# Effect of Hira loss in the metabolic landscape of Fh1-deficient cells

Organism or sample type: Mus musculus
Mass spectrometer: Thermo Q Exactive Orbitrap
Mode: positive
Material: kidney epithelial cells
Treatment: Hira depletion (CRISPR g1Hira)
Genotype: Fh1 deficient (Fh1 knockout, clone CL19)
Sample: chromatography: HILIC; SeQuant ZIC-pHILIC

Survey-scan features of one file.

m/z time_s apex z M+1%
285.119 667 3.0e5 - -
72.081 667 2.6e5 - -
417.142 668 2.2e6 - -
91.783 668 9.1e5 - -
86.096 668 6.9e5 - -
397.166 669 7.0e5 - -
184.126 669 3.7e5 - -
205.081 670 7.8e5 - -
222.029 670 6.1e5 - -
582.209 670 4.9e5 - -
184.103 672 1.5e6 - -
513.139 672 4.8e5 - -
279.685 672 4.7e5 - -
600.209 672 2.7e5 - -
128.082 672 2.6e5 - -
489.114 673 1.3e6 - -
207.159 673 8.9e5 - -
271.103 673 5.6e5 - -
168.113 673 4.7e5 - -
88.076 674 2.2e6 - -
131.118 674 8.1e5 - -
414.163 674 4.4e5 - -
71.072 674 3.8e5 - -
442.185 675 1.4e6 1 15
262.151 675 7.5e5 - -
173.021 675 6.5e5 - -
111.055 675 4.3e5 - -
225.134 675 4.2e5 - -
81.045 676 7.2e5 - -
88.112 676 6.6e5 - -
184.141 676 4.8e5 - -
135.102 676 4.5e5 - -
357.008 676 3.7e5 - -
140.082 676 2.2e5 - -
102.128 677 1.3e6 - -
355.011 677 4.7e5 - -
129.138 677 4.5e5 - -
406.202 677 4.4e5 - -
587.247 677 4.4e5 - -
331.011 677 2.0e5 - -
235.080 678 1.2e6 - -
531.136 678 8.3e5 - -
231.133 678 5.4e5 - -
298.096 678 5.1e5 - -
418.146 678 4.1e5 - -
250.051 680 1.9e6 - -
559.157 680 1.6e6 1 26
484.206 680 5.9e5 - -
401.140 680 5.2e5 - -
385.197 680 4.1e5 - -
110.071 680 3.6e5 - -
88.076 681 1.7e6 - -
610.231 681 1.3e6 1 27
348.070 681 1.3e6 - -
260.053 681 1.0e6 - -
241.031 681 1.0e6 - -
236.073 681 8.4e5 - -
215.103 681 5.3e5 - -
656.251 681 4.7e5 - -
456.185 681 4.3e5 - -
102.055 681 3.8e5 - -
541.160 681 3.5e5 - -
169.097 681 3.4e5 - -
273.119 682 1.3e6 - -
330.072 682 7.1e5 - -
560.077 682 4.9e5 - -
167.101 682 3.6e5 - -
587.749 682 1.9e5 - -
157.170 683 8.7e5 - -
275.103 683 5.7e5 - -
141.066 683 5.0e5 - -
106.050 683 3.2e5 - -
171.077 683 3.2e5 - -
405.199 683 2.0e5 - -
125.071 684 2.2e6 - -
144.048 684 2.0e6 - -
146.980 684 1.7e6 - -
207.124 684 8.8e5 - -
195.088 684 7.6e5 - -
168.069 684 5.6e5 - -
132.102 684 4.9e5 - -
139.050 684 4.9e5 - -
126.102 684 4.6e5 - -
151.096 684 4.5e5 - -
158.154 684 4.4e5 - -
113.090 684 4.3e5 - -
89.071 684 4.3e5 - -
142.086 684 4.2e5 - -
166.086 684 4.0e5 - -
195.122 684 4.0e5 - -
161.092 684 4.0e5 - -
198.124 684 3.8e5 - -
149.071 684 3.7e5 - -
172.133 684 3.2e5 - -
139.098 684 3.2e5 - -
167.107 684 3.0e5 - -
173.092 684 2.9e5 - -
139.018 684 2.8e5 - -
158.165 684 2.7e5 - -
88.076 685 1.6e6 - -
213.123 685 5.9e5 - -
358.163 685 3.4e5 - -
637.133 685 3.3e5 - -
190.117 685 3.3e5 - -
284.032 685 3.1e5 - -
266.108 685 2.4e5 - -
258.110 687 2.3e6 - -
171.149 687 6.9e5 - -
296.064 687 5.4e5 - -
212.129 687 4.1e5 - -
276.118 688 8.4e5 - -
97.040 688 4.3e5 - -
380.173 688 3.9e5 - -
476.199 689 7.2e5 - -
286.201 689 3.5e5 - -
394.189 689 2.8e5 - -
372.065 689 2.7e5 - -
312.158 689 2.7e5 - -
340.027 690 1.3e6 - -
212.076 690 6.8e5 - -
114.066 690 6.2e5 - -
232.140 690 4.4e5 - -
438.178 690 3.8e5 - -
212.059 690 3.5e5 - -
132.077 691 2.1e6 - -
138.055 691 5.7e5 - -
141.113 691 3.9e5 - -
422.183 691 3.7e5 - -
168.065 691 2.7e5 - -
395.109 692 2.1e6 - -
625.114 692 1.3e6 1 21
422.035 692 7.4e5 - -
290.020 692 5.9e5 - -
405.009 692 4.9e5 - -
630.070 694 4.3e5 - -
234.025 694 3.7e5 - -
343.164 694 2.6e5 - -
428.275 694 2.6e5 - -
388.196 694 2.5e5 - -
505.221 695 2.7e5 - -
374.062 696 3.1e5 - -
86.071 696 2.7e5 - -
274.092 696 2.2e5 - -
324.059 697 4.6e5 - -
405.199 697 3.2e5 - -
397.167 697 2.6e5 - -
259.113 697 2.3e5 - -
383.204 697 2.1e5 - -
365.206 698 6.6e5 - -
157.097 698 6.2e5 - -
425.177 698 5.1e5 - -
236.073 698 4.6e5 - -
610.183 698 3.8e5 - -
246.133 698 3.5e5 - -
486.280 698 3.3e5 - -
271.151 698 2.8e5 - -
615.153 698 2.8e5 - -
136.087 698 2.7e5 - -
432.279 698 2.6e5 - -
506.204 698 2.4e5 - -
299.161 698 2.4e5 - -
212.013 698 2.3e5 - -
417.142 698 2.2e5 - -
246.079 698 2.2e5 - -
146.165 699 1.2e6 - -
520.182 699 7.9e5 - -
521.174 699 3.7e5 - -
349.117 699 3.5e5 - -
125.090 699 3.2e5 - -
169.097 699 2.9e5 - -
170.118 699 2.3e5 - -
131.053 699 2.1e5 - -
330.072 700 5.9e5 - -
262.103 700 5.3e5 - -
84.044 700 2.6e5 - -
76.039 700 2.4e5 - -
439.210 700 2.3e5 - -
202.180 700 2.2e5 - -
132.066 700 2.2e5 - -
446.181 700 2.2e5 - -
184.055 700 2.1e5 - -
382.200 702 1.1e6 - -
424.186 702 7.9e5 - -
186.221 702 3.2e5 - -
212.072 702 3.2e5 - -
171.076 702 2.9e5 - -
245.149 702 2.5e5 - -
541.161 702 2.2e5 - -
144.085 702 2.1e5 - -
124.039 702 2.1e5 - -
128.082 702 2.0e5 - -
212.078 703 6.6e5 - -
357.055 703 6.0e5 - -
129.102 703 4.7e5 - -
232.117 703 3.6e5 - -
109.076 703 3.6e5 - -
414.259 703 3.2e5 - -
285.147 703 2.6e5 - -
401.140 703 2.5e5 - -
216.094 703 2.2e5 - -
